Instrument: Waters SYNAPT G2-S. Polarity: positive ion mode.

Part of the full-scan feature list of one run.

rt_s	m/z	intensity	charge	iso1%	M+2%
69	140.949	9.1e1	-	-	-
70	131.997	1.1e2	-	-	-
70	348.056	9.9e1	-	-	-
71	213.880	4.4e2	-	-	-
71	99.965	3.5e2	-	-	-
71	223.898	2.8e2	-	-	-
71	262.846	2.2e2	-	-	-
71	149.017	1.9e2	-	-	-
71	113.935	1.8e2	-	-	-
71	103.951	1.4e2	-	-	-
71	144.977	1.3e2	-	-	-
71	165.976	8.9e1	-	-	-
71	151.915	2.3e2	-	-	-
71	130.003	1.7e2	-	-	-
71	186.892	1.6e2	-	-	-
71	408.772	1.1e2	-	-	-
72	156.958	3.3e2	-	-	-
72	98.966	2.4e2	-	-	-
72	189.928	1.9e2	-	-	-
72	114.967	1.9e2	-	-	-
72	219.889	1.6e2	-	-	-
72	347.806	1.6e2	-	-	-
72	429.223	1.5e2	-	-	-
72	192.930	1.4e2	-	-	-
73	236.928	3.2e2	-	-	-
73	116.971	2.5e2	-	-	-
73	209.971	2.4e2	-	-	-
73	207.975	2.2e2	-	-	-
73	169.900	2.0e2	-	-	-
73	166.952	1.9e2	-	-	-
73	296.829	1.1e2	-	-	-
74	191.931	5.5e2	-	-	-
74	156.955	5.5e2	-	-	-
74	241.875	4.3e2	-	-	-
74	295.823	2.3e2	-	-	-
74	624.605	1.8e2	-	-	-
74	270.874	1.4e2	-	-	-
74	214.905	1.4e2	-	-	-
74	193.910	1.3e2	-	-	-
75	183.105	2.6e2	-	-	-
75	178.903	1.9e2	-	-	-
75	175.914	1.7e2	-	-	-
75	250.889	1.4e2	-	-	-
75	159.963	1.3e2	-	-	-
75	219.048	1.1e2	-	-	-
77	218.919	3.5e2	-	-	-
77	114.958	2.3e2	-	-	-
77	210.924	1.7e2	-	-	-
77	140.989	8.9e1	-	-	-
78	98.969	3.5e2	-	-	-
78	100.928	2.7e2	-	-	-
78	122.055	1.3e2	-	-	-
78	323.818	9.3e1	-	-	-
78	56.940	9.2e1	-	-	-
78	256.844	8.0e1	-	-	-
79	150.908	2.2e2	-	-	-
79	118.081	1.9e2	-	-	-
79	286.908	7.3e1	-	-	-
80	111.964	4.3e2	-	-	-
80	184.916	1.2e2	-	-	-
80	217.851	2.8e2	-	-	-
80	201.879	2.2e2	-	-	-
80	121.966	1.4e2	-	-	-
80	309.925	1.3e2	-	-	-
80	199.170	1.2e2	-	-	-
81	117.930	5.8e2	-	-	-
81	195.921	1.3e2	-	-	-
81	181.918	9.3e1	-	-	-
82	89.937	7.6e2	-	-	-
82	208.935	3.4e2	-	-	-
82	114.959	2.6e2	-	-	-
82	193.899	2.3e2	-	-	-
82	175.911	1.8e2	-	-	-
82	134.936	1.7e2	-	-	-
82	258.852	1.7e2	-	-	-
82	124.952	1.7e2	-	-	-
82	170.090	1.6e2	-	-	-
82	114.943	1.4e2	-	-	-
82	290.849	1.0e2	-	-	-
82	157.995	7.7e1	-	-	-
83	182.956	3.2e2	-	-	-
83	214.908	3.2e2	-	-	-
83	165.905	3.0e2	-	-	-
83	208.938	3.0e2	-	-	-
83	218.861	1.9e2	-	-	-
83	155.968	1.8e2	-	-	-
83	275.879	1.7e2	-	-	-
83	242.879	1.6e2	-	-	-
84	236.930	2.8e2	-	-	-
84	71.926	2.4e2	-	-	-
84	161.006	1.8e2	-	-	-
84	191.136	1.5e2	-	-	-
84	90.973	1.5e2	-	-	-
84	179.055	1.4e2	-	-	-
84	156.882	1.3e2	-	-	-
84	145.029	1.2e2	-	-	-
85	191.933	6.2e2	-	-	-
85	116.970	2.6e2	-	-	-
85	192.930	1.6e2	-	-	-
85	113.937	1.4e2	-	-	-
